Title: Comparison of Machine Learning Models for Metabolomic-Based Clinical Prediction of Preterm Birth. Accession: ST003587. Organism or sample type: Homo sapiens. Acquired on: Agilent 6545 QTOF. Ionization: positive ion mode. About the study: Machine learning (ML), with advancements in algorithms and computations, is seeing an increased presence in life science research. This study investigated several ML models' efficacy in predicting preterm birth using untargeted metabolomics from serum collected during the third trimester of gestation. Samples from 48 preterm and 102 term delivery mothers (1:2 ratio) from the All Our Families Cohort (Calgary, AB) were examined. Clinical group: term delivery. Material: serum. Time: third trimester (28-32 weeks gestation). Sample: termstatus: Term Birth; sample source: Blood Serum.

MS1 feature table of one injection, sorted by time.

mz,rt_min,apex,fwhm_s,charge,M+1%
583.882,8.27,6.8e2,10,2,72
586.360,8.28,1.8e3,12,-,-
291.206,8.28,7.2e2,4,-,-
418.252,8.29,9.0e2,13,-,-
542.334,8.29,2.9e3,10,2,61
759.427,8.29,1.2e3,3,1,43
269.208,8.29,7.3e2,4,-,-
191.599,8.30,2.0e3,4,2,20
347.180,8.30,1.3e3,4,-,-
259.130,8.30,1.1e3,8,-,-
341.163,8.30,9.8e2,3,-,-
171.085,8.30,7.8e2,3,-,-
725.462,8.30,7.1e2,17,-,-
509.330,8.30,5.9e2,9,-,-
335.182,8.32,1.3e3,5,-,-
539.856,8.32,9.4e2,10,2,62
520.823,8.32,1.6e3,11,2,40
253.177,8.32,1.5e3,7,-,-
280.190,8.33,7.9e2,6,-,-
440.266,8.33,7.2e2,12,-,-
520.320,8.34,3.2e3,11,1,20
374.226,8.34,1.0e3,10,-,-
475.286,8.34,1.0e3,8,-,-
223.130,8.34,6.9e2,4,-,-
487.317,8.34,6.6e2,9,-,-
275.161,8.34,2.0e3,12,1,22
681.437,8.34,1.6e3,14,1,32
517.843,8.34,9.4e2,11,-,-
495.830,8.34,8.9e2,11,-,-
477.296,8.34,6.0e2,16,-,-
498.308,8.35,3.0e3,12,2,53
235.131,8.35,6.4e2,6,-,-
279.192,8.37,1.8e3,10,-,-
473.817,8.37,8.9e2,11,-,-
638.414,8.37,7.4e2,13,-,-
191.106,8.37,6.3e2,3,-,-
254.120,8.37,3.1e3,4,1,17
311.146,8.37,1.3e3,7,-,-
232.590,8.37,7.7e2,4,-,-
224.604,8.38,3.3e3,4,2,24
476.295,8.38,3.3e3,13,2,40
453.178,8.38,1.4e3,3,1,20
693.424,8.38,6.8e2,3,-,-
388.200,8.38,1.9e3,3,2,46
476.185,8.38,1.4e3,4,1,21
459.195,8.38,9.1e2,4,-,-
233.590,8.38,8.2e2,3,-,-
263.161,8.39,4.6e3,4,1,14
637.410,8.39,2.7e3,15,-,-
221.117,8.39,2.7e3,3,1,14
175.111,8.39,1.6e3,4,-,-
255.156,8.39,1.1e3,4,-,-
333.166,8.39,8.8e2,3,-,-
203.107,8.39,7.3e2,3,-,-
593.386,8.39,4.0e3,11,-,-
840.521,8.39,2.1e3,2,1,51
262.144,8.39,2.1e3,4,-,-
428.747,8.39,1.8e3,3,2,50
265.150,8.39,1.5e3,5,-,-
342.176,8.39,7.9e2,2,-,-
199.093,8.39,7.0e2,4,-,-
899.633,8.39,6.5e2,2,1,43
244.637,8.40,2.2e3,5,-,-
339.153,8.40,1.6e3,5,1,15
494.284,8.40,1.5e3,4,1,27
178.581,8.40,1.4e3,5,2,32
921.614,8.40,9.3e2,3,1,56
208.065,8.40,8.3e2,4,-,-
161.096,8.40,8.1e2,3,-,-
588.430,8.40,6.9e2,10,-,-
469.291,8.40,1.0e3,3,2,58
463.231,8.40,9.7e2,4,1,32
465.303,8.40,6.5e2,10,2,57
235.632,8.40,6.4e2,5,-,-
531.219,8.41,2.7e3,4,1,27
315.135,8.41,1.4e3,3,-,-
233.153,8.41,1.0e3,4,-,-
269.145,8.41,1.0e3,5,-,-
355.682,8.41,6.4e2,3,2,58
265.652,8.41,6.1e2,4,-,-
151.538,8.42,3.7e3,4,2,17
269.172,8.42,2.4e3,4,1,13
467.166,8.42,2.2e3,3,1,23
367.172,8.42,1.4e3,4,1,20
488.268,8.42,1.3e3,4,-,-
454.783,8.42,1.2e3,11,-,-
309.166,8.42,9.7e2,5,-,-
208.099,8.42,5.7e2,5,-,-
307.048,8.42,1.5e3,4,-,-
172.052,8.42,1.5e3,3,-,-
594.389,8.42,9.7e2,11,-,-
242.069,8.42,8.4e2,3,-,-
325.161,8.43,5.9e2,4,-,-
379.208,8.44,1.8e3,3,1,17
209.117,8.44,1.1e3,4,-,-
445.198,8.44,6.2e2,8,-,-
527.311,8.44,5.8e2,13,-,-
174.560,8.44,5.7e2,4,-,-
454.282,8.44,2.6e3,13,-,-
251.127,8.44,1.5e3,4,-,-
255.099,8.44,9.5e2,4,-,-
544.404,8.44,9.2e2,11,1,38
841.545,8.44,5.8e2,10,-,-
381.223,8.45,7.4e2,5,-,-
439.229,8.45,2.7e3,4,1,24
437.193,8.46,4.5e3,3,1,20
765.308,8.46,1.1e3,7,1,35
451.803,8.46,6.2e2,12,2,48
500.378,8.46,1.1e3,11,-,-
281.172,8.47,1.1e3,8,-,-
432.770,8.48,1.1e3,9,-,-
532.308,8.48,6.1e2,6,-,-
411.198,8.48,9.5e2,9,-,-
333.203,8.49,4.5e3,3,1,16
432.268,8.49,1.8e3,13,-,-
219.174,8.50,1.3e3,4,-,-
337.161,8.50,5.7e2,4,-,-
561.360,8.50,2.9e3,7,1,27
461.944,8.50,5.8e2,11,-,-
605.386,8.51,6.1e2,8,-,-
489.302,8.51,3.3e3,6,1,24
387.234,8.51,6.7e2,4,-,-
363.177,8.52,2.6e3,3,1,18
89.008,8.52,7.4e2,79,-,-
462.278,8.52,6.1e2,11,-,-
456.352,8.53,1.2e3,9,-,-
231.136,8.53,2.5e3,4,-,-
410.255,8.53,1.3e3,13,2,47
335.218,8.54,1.1e3,5,-,-
277.141,8.54,7.7e2,5,-,-
122.096,8.55,1.1e3,5,-,-
121.088,8.55,8.3e2,3,-,-
462.311,8.55,1.8e3,10,-,-
295.188,8.55,5.7e2,10,-,-
269.208,8.56,1.5e3,4,-,-
483.255,8.56,6.3e2,8,-,-
305.208,8.56,3.1e3,8,-,-
388.242,8.56,8.4e2,14,2,39
659.407,8.57,8.7e2,10,2,71
637.895,8.57,8.3e2,10,-,-
615.381,8.58,1.7e3,10,1,20
753.494,8.58,8.7e2,18,1,44
186.185,8.59,1.4e3,5,-,-
321.167,8.59,6.8e2,5,-,-
130.966,8.59,1.5e3,117,-,-
415.210,8.59,1.5e3,3,1,25
563.339,8.59,7.6e2,9,-,-
412.325,8.59,6.6e2,10,-,-
415.151,8.60,8.6e2,11,-,-
249.145,8.60,7.2e2,4,-,-
513.313,8.60,6.5e2,15,2,74
612.903,8.60,5.8e2,11,2,67
491.299,8.60,1.0e3,18,2,46
519.313,8.60,8.3e2,12,-,-
453.166,8.60,6.8e2,4,-,-
544.266,8.60,5.8e2,10,-,-
419.239,8.61,8.1e2,3,-,-
347.182,8.61,5.7e2,5,-,-
158.962,8.61,2.9e3,128,-,-
615.883,8.61,1.0e3,11,-,-
308.125,8.61,9.8e2,4,1,30
286.142,8.61,8.1e2,3,-,-
223.130,8.61,7.7e2,9,-,-
538.250,8.61,6.1e2,10,-,-
469.789,8.61,5.9e2,13,-,-
466.809,8.62,6.2e2,11,-,-
593.870,8.63,1.1e3,11,-,-
353.192,8.63,6.3e2,5,-,-
361.234,8.63,8.3e2,4,-,-
522.284,8.64,9.6e2,10,-,-
469.287,8.64,1.4e3,14,-,-
329.004,8.64,8.8e2,5,-,-
306.208,8.64,8.3e2,4,-,-
348.989,8.65,2.4e3,4,-,-
350.987,8.65,2.1e3,4,-,-
571.355,8.65,2.0e3,12,1,22
98.984,8.65,8.9e2,5,-,-
405.260,8.65,7.9e2,5,-,-
307.223,8.65,7.4e2,8,-,-
590.890,8.65,6.9e2,11,2,83
352.983,8.65,6.3e2,4,-,-
221.151,8.66,3.0e3,11,-,-
239.125,8.66,2.1e3,3,-,-
289.177,8.66,1.2e3,3,-,-
500.302,8.66,6.9e2,10,-,-
447.273,8.66,1.9e3,14,2,42
327.007,8.66,8.2e2,6,-,-
417.224,8.66,7.1e2,3,-,-
373.255,8.67,3.1e3,6,1,18
357.203,8.67,7.7e2,4,-,-
571.856,8.67,1.3e3,11,-,-
549.843,8.68,1.2e3,13,-,-
339.213,8.68,1.1e3,4,-,-
425.762,8.68,9.0e2,12,-,-
345.203,8.69,1.0e3,5,-,-
255.195,8.69,8.3e2,5,-,-
184.591,8.69,2.7e3,4,2,22
237.184,8.69,6.0e2,4,-,-
327.156,8.70,1.6e3,4,-,-
164.077,8.70,1.2e3,4,-,-
